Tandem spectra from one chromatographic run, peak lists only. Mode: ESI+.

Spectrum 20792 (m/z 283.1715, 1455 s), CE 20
45.033 / 999 | 43.054 / 432 | 61.053 / 242 | 56.048 / 229 | 71.085 / 229 | 205.196 / 143
41.037 / 95 | 44.981 / 39 | 45.704 / 39 | 72.269 / 39 | 99.142 / 39 | 105.607 / 39
106.176 / 39 | 106.692 / 39 | 144.807 / 39 | 148.281 / 39 | 149.044 / 39 | 175.290 / 39
221.479 / 39 | 222.912 / 39 | 243.207 / 39 | 277.621 / 39

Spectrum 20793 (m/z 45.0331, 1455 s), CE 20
45.474 / 999

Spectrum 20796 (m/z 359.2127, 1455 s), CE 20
117.933 / 999 | 315.919 / 958 | 132.900 / 754 | 305.917 / 673 | 269.008 / 571 | 267.967 / 408
121.063 / 245 | 359.215 / 245 | 101.120 / 184 | 123.151 / 184 | 137.093 / 184 | 225.940 / 184
290.039 / 184 | 299.369 / 184 | 313.221 / 184 | 314.006 / 184 | 336.841 / 184

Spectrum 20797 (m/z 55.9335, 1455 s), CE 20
55.933 / 999 | 43.832 / 122 | 49.229 / 122 | 52.873 / 122 | 53.755 / 122

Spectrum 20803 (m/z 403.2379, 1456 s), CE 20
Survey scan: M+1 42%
403.240 / 999 | 114.959 / 770 | 46.070 / 147 | 60.992 / 147 | 134.121 / 147 | 178.077 / 147
270.901 / 147 | 291.782 / 147 | 296.212 / 147 | 297.198 / 147 | 346.822 / 147 | 356.223 / 147
380.208 / 147 | 382.806 / 147

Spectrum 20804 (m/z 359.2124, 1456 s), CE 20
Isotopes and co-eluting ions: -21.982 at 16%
43.052 / 999 | 245.952 / 500 | 61.039 / 416 | 148.921 / 380 | 240.002 / 369 | 299.159 / 333
215.808 / 321 | 80.937 / 107 | 197.995 / 107 | 238.271 / 107 | 295.855 / 107 | 315.841 / 107
318.192 / 107

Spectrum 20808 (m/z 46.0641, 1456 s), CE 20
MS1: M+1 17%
43.848 / 999

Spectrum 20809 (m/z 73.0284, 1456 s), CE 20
55.933 / 999 | 43.015 / 285 | 43.631 / 257

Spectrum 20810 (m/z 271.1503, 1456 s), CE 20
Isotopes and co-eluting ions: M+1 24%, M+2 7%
43.054 / 999 | 55.957 / 901 | 44.012 / 770 | 254.241 / 524 | 55.915 / 147 | 88.863 / 147
195.955 / 147 | 202.219 / 147 | 208.108 / 147 | 218.091 / 147 | 237.302 / 147 | 244.075 / 147
254.161 / 147

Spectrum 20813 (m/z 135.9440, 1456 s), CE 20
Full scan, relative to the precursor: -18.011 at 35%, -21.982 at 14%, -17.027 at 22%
53.039 / 999 | 46.590 / 128 | 54.457 / 128 | 78.813 / 128 | 90.814 / 128 | 114.260 / 128
120.451 / 128 | 131.873 / 128

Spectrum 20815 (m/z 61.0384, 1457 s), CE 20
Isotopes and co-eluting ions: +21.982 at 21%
42.089 / 999 | 43.327 / 999 | 56.660 / 999 | 59.418 / 999

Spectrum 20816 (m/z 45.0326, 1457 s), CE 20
42.594 / 999

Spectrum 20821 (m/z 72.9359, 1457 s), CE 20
56.934 / 999 | 49.979 / 166 | 50.130 / 166 | 69.894 / 166

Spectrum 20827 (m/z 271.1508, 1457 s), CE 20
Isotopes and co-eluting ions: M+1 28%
209.954 / 999 | 88.977 / 905 | 228.947 / 905 | 43.053 / 622 | 185.926 / 622 | 132.899 / 565
55.934 / 471 | 89.913 / 189 | 47.046 / 170 | 115.004 / 170 | 148.051 / 170 | 182.942 / 170
189.025 / 170 | 197.175 / 170 | 227.076 / 170 | 233.275 / 170 | 249.075 / 170 | 266.223 / 170

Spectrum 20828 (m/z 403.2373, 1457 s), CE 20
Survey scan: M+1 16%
403.234 / 999 | 173.851 / 673 | 41.954 / 184 | 57.039 / 184 | 111.864 / 184 | 126.030 / 184
148.898 / 184 | 194.249 / 184 | 214.996 / 184 | 216.927 / 184 | 224.973 / 184 | 293.045 / 184
355.179 / 184 | 362.922 / 184 | 370.235 / 184 | 373.709 / 184

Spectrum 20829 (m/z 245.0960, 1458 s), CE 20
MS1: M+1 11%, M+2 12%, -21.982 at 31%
115.882 / 999 | 58.066 / 975 | 135.131 / 209 | 137.967 / 209 | 176.925 / 209 | 186.982 / 209
203.933 / 209 | 218.216 / 209

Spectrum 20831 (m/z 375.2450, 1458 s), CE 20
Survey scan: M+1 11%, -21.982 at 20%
375.243 / 999 | 351.112 / 71 | 55.934 / 50 | 46.071 / 13 | 109.888 / 13 | 113.918 / 13
148.848 / 13 | 165.945 / 13 | 166.833 / 13 | 227.986 / 13 | 269.108 / 13 | 272.333 / 13
291.310 / 13 | 307.969 / 13 | 326.306 / 13 | 366.855 / 13

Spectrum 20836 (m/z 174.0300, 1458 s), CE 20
58.995 / 999 | 119.001 / 999 | 134.938 / 999 | 164.890 / 999

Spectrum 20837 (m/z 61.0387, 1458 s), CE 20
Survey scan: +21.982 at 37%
59.080 / 999

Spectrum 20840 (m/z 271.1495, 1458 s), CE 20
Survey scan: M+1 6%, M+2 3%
120.087 / 999 | 114.052 / 896 | 53.037 / 879 | 168.944 / 706 | 130.976 / 655 | 255.172 / 620
247.950 / 568 | 150.934 / 551 | 152.928 / 534 | 202.953 / 396 | 63.934 / 155 | 105.063 / 155
136.167 / 155 | 188.817 / 155 | 205.192 / 155 | 256.019 / 155

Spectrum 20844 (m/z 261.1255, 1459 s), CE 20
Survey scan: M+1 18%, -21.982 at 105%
261.127 / 999 | 51.939 / 763 | 160.968 / 749 | 112.967 / 569 | 61.038 / 555 | 173.132 / 444
56.942 / 319 | 84.889 / 180 | 50.989 / 125 | 52.057 / 125 | 119.932 / 125 | 139.073 / 125
146.876 / 125 | 194.141 / 125 | 212.171 / 125

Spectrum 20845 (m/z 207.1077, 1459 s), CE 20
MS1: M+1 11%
45.948 / 999 | 59.080 / 999 | 67.974 / 999 | 118.065 / 999 | 168.107 / 999 | 177.808 / 999

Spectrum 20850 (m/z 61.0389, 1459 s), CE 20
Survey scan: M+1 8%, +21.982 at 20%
45.744 / 999

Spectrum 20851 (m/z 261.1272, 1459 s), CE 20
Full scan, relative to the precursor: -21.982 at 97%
44.013 / 999 | 72.937 / 874 | 133.914 / 696 | 181.011 / 339 | 163.072 / 250 | 247.154 / 178
40.942 / 161 | 56.053 / 161 | 57.964 / 161 | 85.057 / 161 | 106.952 / 161 | 113.985 / 161
122.088 / 161 | 201.788 / 161 | 229.831 / 161

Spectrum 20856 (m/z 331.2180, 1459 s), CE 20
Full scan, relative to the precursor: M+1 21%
331.216 / 999 | 226.963 / 253 | 55.934 / 237 | 166.003 / 222 | 44.012 / 207 | 242.952 / 168
156.020 / 142 | 102.945 / 134 | 178.920 / 134 | 198.996 / 126 | 208.966 / 119 | 249.071 / 119
174.038 / 46 | 47.071 / 34 | 49.977 / 34 | 111.879 / 34 | 187.873 / 34 | 225.822 / 34
228.841 / 34 | 294.791 / 34

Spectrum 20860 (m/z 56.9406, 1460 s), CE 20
48.856 / 999 | 49.167 / 999 | 49.810 / 999 | 52.362 / 999 | 52.369 / 999

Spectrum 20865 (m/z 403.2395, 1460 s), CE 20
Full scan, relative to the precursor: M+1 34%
323.205 / 999 | 359.946 / 975 | 403.234 / 523 | 344.944 / 452 | 61.080 / 214 | 62.985 / 214
100.978 / 214 | 123.929 / 214 | 127.975 / 214 | 245.086 / 214 | 259.289 / 214 | 269.212 / 214
277.792 / 214 | 325.041 / 214 | 332.823 / 214

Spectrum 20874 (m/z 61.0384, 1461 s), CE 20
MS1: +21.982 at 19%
41.479 / 999 | 43.326 / 999 | 44.620 / 999 | 53.623 / 999

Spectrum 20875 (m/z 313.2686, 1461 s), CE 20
97.099 / 999 | 55.934 / 881 | 44.971 / 264 | 68.962 / 264 | 85.104 / 264 | 109.082 / 264
156.049 / 264 | 209.819 / 264 | 242.051 / 264 | 243.741 / 264 | 284.350 / 264 | 286.857 / 264
305.846 / 264 | 305.926 / 264

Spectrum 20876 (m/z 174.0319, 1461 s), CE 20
130.978 / 999 | 69.968 / 250 | 85.015 / 250 | 94.929 / 250 | 129.116 / 250 | 170.060 / 250

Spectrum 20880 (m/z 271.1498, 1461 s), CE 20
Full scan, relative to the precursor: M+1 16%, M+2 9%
254.246 / 999 | 114.958 / 904 | 218.220 / 642 | 45.066 / 214 | 105.039 / 214 | 117.949 / 214
266.003 / 214

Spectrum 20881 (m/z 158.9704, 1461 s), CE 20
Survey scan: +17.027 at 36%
56.942 / 999 | 40.026 / 450 | 72.933 / 412 | 70.956 / 359 | 59.929 / 267 | 79.934 / 69

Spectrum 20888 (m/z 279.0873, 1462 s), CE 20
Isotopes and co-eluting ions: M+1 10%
56.941 / 999 | 165.086 / 690 | 130.976 / 681 | 100.932 / 672 | 114.981 / 672 | 135.943 / 637
43.054 / 548 | 55.933 / 424 | 195.999 / 424 | 153.952 / 371 | 136.950 / 362 | 162.965 / 345
160.998 / 327 | 163.973 / 318 | 279.089 / 318 | 204.996 / 310 | 160.961 / 300 | 117.933 / 256
153.963 / 106 | 114.954 / 80 | 135.991 / 80 | 201.110 / 80 | 203.117 / 80

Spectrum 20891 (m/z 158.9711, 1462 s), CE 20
56.942 / 999 | 40.473 / 128 | 48.678 / 128 | 51.024 / 128 | 60.793 / 128 | 61.405 / 128
70.740 / 128 | 71.246 / 128 | 85.525 / 128 | 93.284 / 128 | 101.585 / 128 | 118.439 / 128
153.984 / 128

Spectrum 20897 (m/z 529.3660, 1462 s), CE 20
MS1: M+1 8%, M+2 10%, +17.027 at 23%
209.112 / 999 | 45.034 / 754 | 485.115 / 526 | 163.109 / 508 | 292.234 / 508 | 73.026 / 491
392.887 / 438 | 468.836 / 315 | 64.970 / 158 | 128.984 / 158 | 138.818 / 158 | 143.019 / 158
195.148 / 158 | 195.937 / 158 | 226.210 / 158 | 237.156 / 158 | 260.231 / 158 | 375.363 / 158
380.405 / 158 | 397.207 / 158 | 435.128 / 158 | 442.874 / 158 | 462.810 / 158 | 470.391 / 158
486.899 / 158 | 526.073 / 158

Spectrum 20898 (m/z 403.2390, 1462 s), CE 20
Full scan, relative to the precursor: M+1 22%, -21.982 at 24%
403.239 / 999 | 233.149 / 236 | 341.890 / 220 | 249.036 / 142 | 65.883 / 71 | 84.957 / 71
181.097 / 71 | 181.866 / 71 | 235.181 / 71 | 247.204 / 71 | 257.939 / 71 | 267.209 / 71
279.179 / 71 | 285.778 / 71 | 298.106 / 71 | 299.250 / 71 | 302.702 / 71 | 308.151 / 71
344.065 / 71 | 344.176 / 71

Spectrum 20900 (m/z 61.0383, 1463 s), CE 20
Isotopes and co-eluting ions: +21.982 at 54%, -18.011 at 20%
45.559 / 999

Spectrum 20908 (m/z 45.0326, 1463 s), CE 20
43.018 / 999

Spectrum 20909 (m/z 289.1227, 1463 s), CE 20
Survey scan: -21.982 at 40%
83.021 / 999 | 132.900 / 590 | 172.898 / 409 | 49.917 / 204 | 56.943 / 204 | 72.053 / 204
120.993 / 204 | 126.850 / 204 | 182.857 / 204 | 248.104 / 204 | 253.275 / 204 | 254.191 / 204
280.799 / 204

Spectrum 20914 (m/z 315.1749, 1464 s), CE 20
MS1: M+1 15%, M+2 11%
149.904 / 999 | 227.946 / 636 | 126.034 / 204 | 140.013 / 204 | 206.206 / 204 | 259.874 / 204
266.003 / 204

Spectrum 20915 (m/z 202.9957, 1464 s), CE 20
56.940 / 999 | 156.010 / 931 | 62.929 / 204 | 111.869 / 204 | 113.995 / 204 | 126.896 / 204
156.086 / 204 | 159.022 / 204 | 161.885 / 204 | 191.875 / 204

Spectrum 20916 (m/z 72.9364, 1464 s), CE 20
72.937 / 999 | 55.932 / 812 | 43.425 / 140 | 56.346 / 140 | 63.647 / 140 | 67.015 / 140
68.108 / 140

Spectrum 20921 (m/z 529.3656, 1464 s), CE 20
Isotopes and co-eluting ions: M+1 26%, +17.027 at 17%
122.065 / 999 | 45.033 / 970 | 315.085 / 753 | 335.253 / 753 | 365.883 / 622 | 441.310 / 463
360.202 / 449 | 292.231 / 420 | 291.231 / 304 | 68.996 / 130 | 89.989 / 130 | 114.143 / 130
123.071 / 130 | 198.165 / 130 | 292.185 / 130 | 304.734 / 130 | 307.269 / 130 | 339.937 / 130
364.703 / 130 | 390.004 / 130 | 440.344 / 130 | 466.445 / 130 | 478.178 / 130 | 492.471 / 130

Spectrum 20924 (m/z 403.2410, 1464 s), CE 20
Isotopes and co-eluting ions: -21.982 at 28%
403.238 / 999 | 345.238 / 317 | 72.045 / 110 | 125.977 / 110 | 182.874 / 110 | 191.823 / 110
216.904 / 110 | 254.858 / 110 | 377.046 / 110 | 384.012 / 110 | 386.777 / 110 | 397.007 / 110

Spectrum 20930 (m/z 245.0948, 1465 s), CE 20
114.040 / 999 | 57.068 / 843 | 114.086 / 799 | 68.962 / 200 | 118.154 / 200 | 140.918 / 200
158.005 / 200 | 161.010 / 200 | 162.810 / 200 | 168.884 / 200 | 179.207 / 200 | 204.854 / 200
227.898 / 200 | 233.004 / 200

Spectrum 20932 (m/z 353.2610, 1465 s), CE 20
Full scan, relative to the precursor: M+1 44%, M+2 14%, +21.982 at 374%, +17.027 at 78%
58.078 / 999 | 61.040 / 589 | 165.090 / 551 | 188.880 / 461 | 235.882 / 461 | 353.262 / 384
317.928 / 128 | 194.827 / 115 | 227.868 / 115 | 240.957 / 115

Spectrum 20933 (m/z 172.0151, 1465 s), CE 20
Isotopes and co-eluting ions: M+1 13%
72.080 / 999 | 70.958 / 789 | 46.915 / 263 | 90.093 / 263 | 60.067 / 237 | 71.963 / 237
87.867 / 237

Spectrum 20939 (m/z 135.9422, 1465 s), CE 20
43.983 / 999 | 49.977 / 243 | 85.107 / 243 | 88.027 / 243 | 100.116 / 243

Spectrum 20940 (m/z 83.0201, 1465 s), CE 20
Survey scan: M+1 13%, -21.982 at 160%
40.263 / 999 | 44.896 / 999 | 45.032 / 999 | 54.485 / 999 | 68.553 / 999 | 79.709 / 999

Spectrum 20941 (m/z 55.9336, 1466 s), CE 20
55.934 / 999

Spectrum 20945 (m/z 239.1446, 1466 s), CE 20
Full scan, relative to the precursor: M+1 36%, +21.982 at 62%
45.033 / 999 | 89.057 / 289 | 43.021 / 144 | 46.037 / 141 | 190.933 / 121

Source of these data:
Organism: Homo sapiens
Mass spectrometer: Bruker TIMS tof MS
Preparation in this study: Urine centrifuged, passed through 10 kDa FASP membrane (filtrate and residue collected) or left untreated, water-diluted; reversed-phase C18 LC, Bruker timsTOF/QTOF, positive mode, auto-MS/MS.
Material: urine
Extract: untreated raw urine
Sample: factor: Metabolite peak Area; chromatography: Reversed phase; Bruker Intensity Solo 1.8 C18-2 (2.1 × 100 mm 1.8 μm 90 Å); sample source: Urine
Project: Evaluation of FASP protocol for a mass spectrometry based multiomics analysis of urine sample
